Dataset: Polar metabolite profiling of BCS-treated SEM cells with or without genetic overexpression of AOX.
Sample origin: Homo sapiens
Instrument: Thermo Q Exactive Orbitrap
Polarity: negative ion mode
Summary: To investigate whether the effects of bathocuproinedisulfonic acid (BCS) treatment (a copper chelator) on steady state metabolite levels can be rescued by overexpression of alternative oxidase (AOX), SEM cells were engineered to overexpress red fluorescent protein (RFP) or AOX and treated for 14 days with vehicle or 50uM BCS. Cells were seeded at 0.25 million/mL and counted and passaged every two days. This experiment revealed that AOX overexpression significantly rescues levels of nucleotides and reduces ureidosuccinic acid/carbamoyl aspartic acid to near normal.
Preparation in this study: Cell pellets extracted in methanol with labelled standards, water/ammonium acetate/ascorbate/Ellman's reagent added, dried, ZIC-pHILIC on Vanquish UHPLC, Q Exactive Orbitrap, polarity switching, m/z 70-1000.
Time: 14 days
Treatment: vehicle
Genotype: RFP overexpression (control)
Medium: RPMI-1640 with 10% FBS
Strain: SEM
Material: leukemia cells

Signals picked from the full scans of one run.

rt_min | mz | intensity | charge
5.54 | 98.743 | 5.1e6 | -
5.54 | 123.999 | 4.4e6 | -
5.54 | 257.869 | 4.0e6 | -
5.54 | 94.996 | 3.0e6 | -
5.54 | 154.963 | 2.9e6 | -
5.56 | 258.004 | 3.9e6 | -
5.56 | 792.940 | 1.1e8 | -
5.56 | 394.938 | 2.0e7 | -
5.56 | 87.996 | 6.9e6 | -
5.56 | 398.967 | 4.7e6 | -
5.59 | 196.979 | 1.7e7 | -
5.59 | 199.010 | 1.3e7 | -
5.59 | 257.992 | 1.1e7 | -
5.59 | 215.995 | 5.0e6 | -
5.59 | 162.002 | 3.4e6 | -
5.59 | 123.994 | 2.8e6 | -
5.59 | 201.021 | 2.0e6 | -
5.59 | 352.981 | 1.6e6 | -
5.61 | 304.977 | 5.2e6 | -
5.61 | 795.940 | 2.9e6 | -
5.61 | 261.989 | 1.4e6 | -
5.61 | 214.995 | 1.3e6 | -
5.63 | 395.914 | 2.4e6 | -
5.63 | 258.018 | 2.0e6 | -
5.64 | 793.942 | 3.4e7 | -
5.64 | 258.088 | 4.9e6 | -
5.64 | 167.988 | 1.5e6 | -
5.66 | 308.981 | 3.2e7 | -
5.66 | 257.873 | 5.5e6 | -
5.66 | 258.095 | 4.5e6 | -
5.66 | 228.978 | 3.9e6 | -
5.66 | 306.967 | 3.5e6 | -
5.66 | 234.969 | 2.3e6 | -
5.66 | 124.987 | 1.8e6 | -
5.66 | 112.987 | 1.6e6 | -
5.66 | 108.003 | 1.6e6 | -
5.66 | 173.007 | 1.5e6 | -
5.66 | 152.985 | 1.5e6 | -
5.66 | 189.992 | 1.5e6 | -
5.68 | 262.988 | 2.6e6 | -
5.68 | 155.992 | 8.5e6 | -
5.68 | 151.981 | 5.7e6 | -
5.68 | 258.977 | 4.2e6 | -
5.68 | 301.011 | 3.2e6 | -
5.68 | 395.164 | 3.0e6 | -
5.68 | 138.968 | 1.8e6 | -
5.68 | 153.989 | 1.7e6 | -
5.68 | 206.990 | 1.5e6 | -
5.68 | 243.985 | 1.4e6 | -
5.70 | 394.923 | 6.6e6 | -
5.71 | 234.985 | 2.5e6 | -
5.71 | 111.994 | 1.3e6 | -
5.73 | 395.188 | 2.3e6 | -
5.73 | 257.944 | 2.1e6 | -
5.73 | 262.984 | 1.7e6 | -
5.73 | 258.099 | 1.5e6 | -
5.73 | 229.016 | 3.9e6 | -
5.73 | 273.005 | 1.4e6 | -
5.75 | 395.008 | 3.6e6 | -
5.76 | 228.012 | 3.1e7 | -
5.76 | 272.002 | 8.8e6 | -
5.76 | 758.970 | 8.2e6 | -
5.76 | 198.014 | 5.0e6 | -
5.76 | 269.039 | 4.6e6 | 1
5.76 | 760.969 | 1.9e6 | -
5.78 | 138.002 | 6.5e6 | 1
5.78 | 759.974 | 3.4e6 | -
5.80 | 586.993 | 1.3e6 | -
5.81 | 181.992 | 1.2e7 | -
5.81 | 89.024 | 9.0e6 | -
5.81 | 80.965 | 2.5e6 | -
5.81 | 380.986 | 2.1e6 | -
5.83 | 167.005 | 7.0e6 | -
5.83 | 367.007 | 2.6e6 | -
5.83 | 255.233 | 2.5e6 | -
5.83 | 94.981 | 2.3e6 | -
5.83 | 123.015 | 2.2e6 | -
5.83 | 183.000 | 1.3e6 | -
5.88 | 91.022 | 1.8e6 | -
5.93 | 219.175 | 2.0e6 | -
5.93 | 283.264 | 1.5e6 | 1
5.93 | 157.123 | 1.4e6 | -
5.95 | 130.087 | 3.5e6 | -
5.95 | 99.009 | 3.5e6 | -
6.03 | 111.009 | 3.7e6 | -
6.03 | 190.036 | 3.2e6 | -
6.03 | 112.988 | 2.8e6 | -
6.03 | 85.029 | 2.1e6 | -
6.03 | 347.026 | 1.7e6 | 1
6.05 | 129.019 | 1.7e7 | -
6.05 | 89.024 | 4.9e6 | -
6.05 | 409.043 | 1.4e6 | -
6.05 | 102.020 | 1.3e6 | -
6.08 | 191.020 | 1.0e7 | -
6.08 | 173.009 | 8.6e6 | 1
6.08 | 142.999 | 5.5e6 | -
6.08 | 391.033 | 4.7e6 | -
6.08 | 137.104 | 2.8e6 | -
6.08 | 145.014 | 1.7e6 | -
6.10 | 233.030 | 4.6e6 | 1
6.10 | 147.030 | 4.3e6 | -
6.10 | 555.021 | 4.1e6 | -
6.10 | 111.009 | 3.9e6 | -
6.10 | 537.008 | 2.1e6 | 1
6.18 | 364.990 | 6.1e6 | 1
6.30 | 277.009 | 1.5e6 | -
6.32 | 362.993 | 3.7e7 | 1
6.32 | 335.017 | 1.9e7 | -
6.32 | 726.996 | 6.8e6 | 1
6.32 | 89.024 | 4.8e6 | -
6.32 | 351.012 | 4.0e6 | -
6.35 | 275.013 | 3.4e7 | 1
6.35 | 245.015 | 3.6e6 | -
6.35 | 336.020 | 2.8e6 | -
6.35 | 337.012 | 1.7e6 | -
6.52 | 394.965 | 1.2e8 | 1
6.52 | 257.981 | 1.7e7 | 1
6.52 | 306.985 | 1.2e7 | 1
6.52 | 790.942 | 6.1e6 | 1
6.52 | 397.964 | 1.5e6 | 1
6.72 | 99.009 | 1.3e6 | -
6.85 | 790.942 | 1.4e6 | 1
6.95 | 394.965 | 6.8e7 | 1
6.95 | 306.985 | 6.1e6 | 1
6.95 | 257.981 | 6.0e6 | 1
6.95 | 790.942 | 3.2e6 | 1
7.03 | 142.999 | 1.8e6 | -
7.05 | 394.965 | 7.5e7 | 1
7.05 | 306.985 | 7.5e6 | 1
7.05 | 257.981 | 6.1e6 | 1
7.05 | 790.942 | 4.9e6 | -
7.13 | 89.024 | 1.5e6 | -
7.13 | 119.035 | 1.4e6 | -
7.15 | 128.035 | 1.8e7 | 1
7.15 | 146.046 | 1.9e6 | 1
7.18 | 364.991 | 1.3e8 | 1
7.18 | 321.001 | 3.2e6 | 1
7.18 | 165.996 | 2.6e6 | -
7.18 | 172.025 | 2.4e6 | -
7.20 | 274.000 | 6.4e6 | 1
7.20 | 122.085 | 1.6e6 | -
7.20 | 123.999 | 1.5e6 | -
7.20 | 116.072 | 1.3e6 | -
7.22 | 257.981 | 2.4e6 | -
7.23 | 391.033 | 1.1e7 | 1
7.23 | 383.047 | 6.8e6 | 1
7.23 | 390.036 | 2.7e6 | -
7.23 | 230.010 | 2.0e6 | -
7.25 | 289.029 | 3.0e6 | 1
7.25 | 191.020 | 2.9e7 | 1
7.25 | 129.019 | 1.9e7 | -
7.25 | 333.019 | 6.8e6 | 1
7.25 | 85.029 | 1.3e6 | -
7.28 | 242.028 | 1.6e6 | -
7.33 | 114.056 | 4.6e6 | -
7.35 | 181.992 | 2.1e6 | -
7.38 | 261.061 | 4.3e6 | 1
7.43 | 167.005 | 3.3e6 | -
7.45 | 105.019 | 2.2e6 | 1
7.48 | 219.175 | 2.4e6 | -
7.50 | 206.031 | 1.3e6 | -
7.53 | 190.094 | 2.8e6 | -
7.53 | 180.067 | 1.8e6 | 1
7.55 | 91.022 | 2.1e6 | -
7.60 | 257.981 | 1.5e6 | 1
7.73 | 394.965 | 1.8e7 | 1
7.73 | 257.981 | 3.1e6 | 1
7.73 | 364.991 | 2.0e6 | -
7.73 | 306.985 | 1.5e6 | 1
7.75 | 130.015 | 2.1e6 | -
7.91 | 130.015 | 3.2e6 | 1
7.91 | 94.981 | 2.9e6 | -
7.98 | 135.030 | 2.2e6 | -
8.00 | 381.049 | 1.9e6 | 1
8.03 | 103.004 | 8.6e6 | -
8.03 | 96.970 | 2.0e6 | -
8.06 | 363.038 | 3.8e6 | 1
8.08 | 335.024 | 1.6e6 | -
8.11 | 335.043 | 3.3e7 | 1
8.11 | 334.047 | 8.0e6 | -
8.11 | 355.052 | 5.8e6 | 1
8.11 | 337.058 | 5.0e6 | 1
8.13 | 103.004 | 1.6e7 | 1
8.16 | 163.025 | 7.1e7 | 1
8.18 | 165.040 | 2.0e7 | 1
8.21 | 135.030 | 8.6e7 | 1
8.21 | 279.053 | 3.0e7 | 1
8.21 | 307.048 | 2.3e7 | 1
8.21 | 278.057 | 7.7e6 | -
8.21 | 309.064 | 5.8e6 | 1
8.21 | 306.052 | 5.3e6 | -
8.21 | 327.057 | 4.3e6 | 1
8.21 | 96.970 | 4.1e6 | -
8.23 | 173.009 | 8.0e6 | -
8.23 | 245.043 | 4.3e6 | -
8.26 | 226.996 | 3.3e7 | -
8.26 | 228.993 | 1.1e7 | -
8.26 | 320.998 | 4.5e6 | -
8.26 | 226.012 | 2.0e6 | -
8.28 | 394.965 | 3.3e7 | 1
8.28 | 142.999 | 8.9e6 | -
8.28 | 208.986 | 5.3e6 | 1
8.28 | 175.025 | 4.3e6 | 1
8.28 | 99.009 | 4.1e6 | -
8.28 | 306.985 | 3.1e6 | 1
8.28 | 228.000 | 2.2e6 | -
8.28 | 111.009 | 2.0e6 | -
8.28 | 364.991 | 1.6e6 | 1
8.31 | 87.009 | 2.9e6 | -
8.31 | 210.983 | 1.8e6 | -
8.33 | 214.996 | 2.5e6 | -
8.33 | 161.009 | 1.9e6 | -
8.36 | 145.014 | 3.0e8 | 1
8.36 | 190.036 | 1.0e7 | -
8.36 | 115.004 | 8.3e6 | -
8.36 | 174.041 | 3.7e6 | -
8.36 | 180.991 | 3.0e6 | -
8.36 | 71.014 | 1.9e6 | -
8.36 | 105.019 | 1.3e6 | -
8.38 | 391.033 | 4.4e6 | 1
8.38 | 291.036 | 3.6e6 | 1
8.38 | 337.041 | 2.7e6 | 1
8.41 | 96.970 | 4.5e6 | -
8.41 | 98.967 | 1.9e6 | -
8.41 | 88.004 | 1.4e6 | -
8.53 | 139.985 | 1.7e6 | -
8.64 | 91.022 | 2.1e6 | -
8.68 | 394.965 | 5.8e7 | 1
8.68 | 306.985 | 4.9e6 | 1
8.69 | 195.051 | 2.8e6 | 1
8.71 | 257.981 | 9.5e6 | -
8.71 | 152.989 | 2.1e6 | -
8.71 | 364.991 | 1.9e6 | -
8.71 | 169.992 | 1.5e6 | -
8.71 | 138.986 | 1.4e6 | -
8.73 | 165.040 | 2.4e7 | -
8.73 | 168.012 | 6.3e6 | -
8.73 | 339.074 | 3.9e6 | -
8.76 | 94.981 | 3.5e6 | -
8.76 | 130.051 | 2.7e6 | 1
8.78 | 365.054 | 2.4e6 | 1
8.83 | 383.047 | 1.9e6 | 1
8.88 | 367.052 | 8.9e6 | 1
8.88 | 101.024 | 2.1e6 | -
8.88 | 119.035 | 1.5e6 | -
8.90 | 375.038 | 3.4e6 | -
8.90 | 393.048 | 1.4e6 | 1
8.91 | 87.009 | 4.7e6 | -
8.91 | 189.004 | 1.5e6 | -
8.91 | 157.123 | 1.4e6 | -
8.91 | 374.042 | 1.4e6 | -
8.93 | 175.012 | 1.5e6 | -
8.96 | 71.014 | 2.9e6 | -
8.98 | 394.965 | 7.9e7 | 1
8.98 | 175.016 | 2.1e7 | -
8.98 | 87.009 | 1.7e7 | -
8.98 | 124.007 | 9.8e6 | -
8.98 | 175.013 | 8.8e6 | -
8.98 | 257.981 | 7.5e6 | -
8.98 | 306.985 | 6.2e6 | 1
8.98 | 174.017 | 6.1e6 | -
8.98 | 570.998 | 2.8e6 | -
8.98 | 364.991 | 2.4e6 | -
9.01 | 174.962 | 9.8e6 | -
9.01 | 300.039 | 5.7e6 | 1
9.01 | 175.011 | 4.2e6 | -
9.03 | 406.009 | 2.7e6 | -
9.03 | 86.000 | 2.2e6 | -
9.05 | 353.062 | 2.9e6 | -
9.06 | 351.057 | 9.0e7 | -
9.06 | 177.029 | 4.0e7 | -
9.06 | 373.039 | 6.1e6 | -
9.06 | 116.007 | 4.8e6 | -
9.06 | 85.029 | 2.2e6 | -
9.08 | 175.025 | 3.4e9 | 1
9.08 | 352.060 | 1.2e7 | -
9.08 | 358.046 | 6.4e6 | -
9.08 | 360.046 | 3.6e6 | -
9.08 | 131.035 | 1.7e6 | -
9.11 | 71.014 | 3.2e6 | -
9.13 | 175.017 | 2.3e7 | -
9.13 | 175.031 | 2.0e7 | -
9.13 | 174.960 | 8.2e6 | -
9.15 | 115.004 | 8.1e7 | -
9.15 | 178.032 | 3.2e6 | -
9.18 | 175.033 | 2.7e7 | -
9.18 | 113.024 | 5.6e6 | -
9.20 | 174.964 | 1.2e7 | -
9.20 | 175.037 | 6.0e6 | -
9.20 | 99.009 | 3.4e6 | -
9.23 | 394.965 | 2.1e7 | 1
9.23 | 331.072 | 4.6e6 | -
9.23 | 111.009 | 3.4e6 | -
9.23 | 145.062 | 2.3e6 | -
9.23 | 257.981 | 1.7e6 | -
9.25 | 87.009 | 1.7e7 | -
9.25 | 175.035 | 9.1e6 | -
9.28 | 359.043 | 2.4e7 | -
9.28 | 175.017 | 2.2e7 | -
9.28 | 112.988 | 2.0e6 | -
9.28 | 838.139 | 1.8e6 | -
9.33 | 127.004 | 7.2e6 | -
9.33 | 175.001 | 2.1e6 | -
9.33 | 375.003 | 2.1e6 | -
9.33 | 175.091 | 1.9e6 | -
9.33 | 175.045 | 1.8e6 | -
9.35 | 99.009 | 2.6e6 | -
9.40 | 135.030 | 4.5e6 | -
9.42 | 406.009 | 2.9e6 | -
9.42 | 229.977 | 1.3e6 | -
9.45 | 385.063 | 4.2e6 | 1
9.45 | 573.031 | 1.3e6 | -
9.47 | 393.048 | 2.5e6 | 1
9.47 | 391.033 | 1.6e6 | -
9.52 | 367.052 | 1.1e7 | 1
9.52 | 91.022 | 2.1e6 | -
9.57 | 375.038 | 4.8e6 | 1
9.57 | 127.004 | 1.5e6 | -
9.60 | 277.943 | 2.3e6 | 1
9.62 | 146.046 | 7.6e7 | 1
9.62 | 128.035 | 1.0e7 | 1
9.62 | 214.049 | 1.7e6 | -
9.62 | 152.060 | 1.5e6 | -
9.62 | 102.056 | 1.4e6 | -
9.72 | 174.041 | 1.2e7 | 1
9.77 | 96.970 | 6.0e6 | -
9.77 | 182.059 | 5.1e6 | 1
9.77 | 244.059 | 3.4e6 | 1
9.80 | 132.030 | 2.5e6 | 1
9.80 | 75.009 | 1.5e6 | -
9.82 | 91.022 | 1.8e6 | -
9.82 | 137.041 | 1.6e6 | -
9.85 | 394.965 | 7.6e6 | 1
9.90 | 503.054 | 2.4e7 | 1
9.91 | 304.061 | 8.4e6 | 1
9.91 | 506.058 | 3.8e6 | 1
9.97 | 111.009 | 3.0e6 | -
9.97 | 171.006 | 2.7e6 | -
10.02 | 394.965 | 1.5e7 | 1
10.02 | 385.063 | 3.4e6 | 1
10.02 | 257.981 | 1.7e6 | 1
10.02 | 306.985 | 1.3e6 | 1
10.04 | 117.019 | 1.9e6 | -
10.04 | 91.022 | 1.9e6 | -
10.07 | 191.020 | 2.9e7 | 1
10.07 | 209.030 | 1.0e7 | 1
10.07 | 87.009 | 6.9e6 | -
10.07 | 401.058 | 4.0e6 | 1
10.07 | 99.009 | 3.0e6 | -
10.07 | 419.068 | 2.7e6 | -
10.09 | 129.019 | 1.8e7 | -
10.09 | 148.033 | 1.4e6 | -
10.12 | 117.019 | 2.5e6 | -
10.12 | 85.029 | 1.6e6 | -
10.14 | 383.047 | 2.5e6 | -
10.14 | 147.030 | 2.5e7 | -
10.14 | 135.030 | 3.7e6 | -
10.14 | 426.022 | 3.0e6 | 1
10.14 | 91.022 | 1.9e6 | -
10.17 | 409.043 | 1.1e7 | 1
10.17 | 427.054 | 8.6e6 | 1
10.17 | 394.965 | 4.8e6 | 1
10.17 | 111.009 | 3.8e6 | -
10.17 | 391.033 | 3.7e6 | 1
10.17 | 408.047 | 2.7e6 | -
10.17 | 426.057 | 1.9e6 | -
10.17 | 101.024 | 1.8e6 | -
10.19 | 94.981 | 3.8e6 | -
10.22 | 606.075 | 7.2e6 | 1
10.27 | 245.971 | 1.6e6 | 1
10.27 | 425.038 | 1.3e6 | -
10.35 | 145.014 | 3.5e6 | 1
10.37 | 163.025 | 4.1e6 | -
10.37 | 207.015 | 3.4e6 | 1
10.37 | 75.009 | 3.2e6 | 1
10.60 | 91.022 | 1.9e6 | -
10.60 | 111.009 | 1.8e6 | -
10.65 | 179.056 | 1.8e7 | 1
10.65 | 173.009 | 2.1e6 | -
10.67 | 321.064 | 1.5e6 | 1
10.70 | 133.014 | 3.2e7 | 1
10.70 | 115.004 | 3.6e6 | 1
10.70 | 317.032 | 3.1e6 | 1
10.73 | 91.022 | 2.1e6 | -
10.90 | 437.019 | 1.5e6 | -
10.96 | 135.030 | 7.6e7 | 1
10.96 | 207.015 | 1.7e7 | -
10.98 | 423.023 | 3.7e7 | 1
10.98 | 422.027 | 9.3e6 | -
11.06 | 505.988 | 1.3e7 | 1
11.06 | 527.957 | 3.9e6 | 1
11.06 | 565.049 | 3.5e6 | 1
11.08 | 263.475 | 2.3e6 | -
11.23 | 91.022 | 1.9e6 | -
11.23 | 132.030 | 1.7e6 | -
11.23 | 175.036 | 1.5e6 | -
11.61 | 394.965 | 5.0e6 | 1
11.72 | 165.041 | 6.6e6 | -
11.72 | 209.030 | 3.3e6 | 1
11.74 | 88.988 | 1.3e7 | -
